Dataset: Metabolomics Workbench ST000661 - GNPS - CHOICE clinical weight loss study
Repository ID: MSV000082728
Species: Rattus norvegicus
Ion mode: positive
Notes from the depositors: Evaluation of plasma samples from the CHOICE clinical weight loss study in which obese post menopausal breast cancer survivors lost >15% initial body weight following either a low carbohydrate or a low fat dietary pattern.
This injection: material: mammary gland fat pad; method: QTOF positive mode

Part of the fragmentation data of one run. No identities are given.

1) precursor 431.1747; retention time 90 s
116.968 195
195.035 546
237.083 999
267.161 132
319.051 63
375.118 157
431.174 478

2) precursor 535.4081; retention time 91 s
116.968 59
180.140 24
195.037 234
232.984 58
317.178 97
341.180 302
341.242 25
341.262 28
341.276 50
357.070 34
400.725 36
431.189 38
475.168 406
479.187 69
492.263 40
517.239 31
517.350 106
535.410 999

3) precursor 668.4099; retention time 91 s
184.073 338
186.077 17
217.019 16
439.976 22
474.301 67
496.345 21
567.367 75
608.285 72
608.327 67
608.367 39
627.385 27
632.392 405
650.380 20
650.411 49
668.412 999

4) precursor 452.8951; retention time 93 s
166.083 400
259.068 999

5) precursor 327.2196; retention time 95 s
98.987 77
267.165 999
268.171 80
268.193 52
285.172 86
286.180 53
309.282 92
309.306 49

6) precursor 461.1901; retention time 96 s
59.067 33
146.875 251
148.885 26
232.981 268
251.005 23
317.182 25
456.326 153
461.195 999

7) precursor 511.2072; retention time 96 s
232.984 158
233.002 34
250.996 18
316.176 60
317.178 296
317.203 37
335.186 27
476.135 16
511.208 999

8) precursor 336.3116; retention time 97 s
57.073 62
71.087 70
85.102 48
89.062 78
99.118 41
133.088 60
151.096 323
319.284 999
336.308 269

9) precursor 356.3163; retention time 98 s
55.058 53
57.072 63
72.085 417
72.107 20
83.090 22
95.087 18
118.088 424
282.145 60
293.209 362
310.308 116
321.252 129
321.278 43
324.294 86
338.215 143
339.288 205
356.316 999

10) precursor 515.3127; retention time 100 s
86.098 17
104.108 125
162.948 26
313.274 55
316.953 47
419.190 28
419.263 25
431.183 23
431.205 31
455.166 19
455.306 22
475.216 30
476.781 34
478.270 40
478.325 159
485.776 78
513.659 24
515.315 999

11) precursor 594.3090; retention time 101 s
104.109 53
162.946 28
184.073 256
236.987 16
400.279 11
400.345 11
411.293 14
419.190 42
431.191 51
475.208 20
475.222 17
478.262 85
534.288 109
535.278 58
535.310 13
594.309 999

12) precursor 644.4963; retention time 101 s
89.061 22
104.114 21
133.089 48
177.111 14
177.117 9
184.076 62
213.219 20
257.252 27
301.276 24
327.204 25
335.265 25
404.105 72
461.321 22
584.202 25
585.341 25
600.329 8
627.470 205
644.495 999
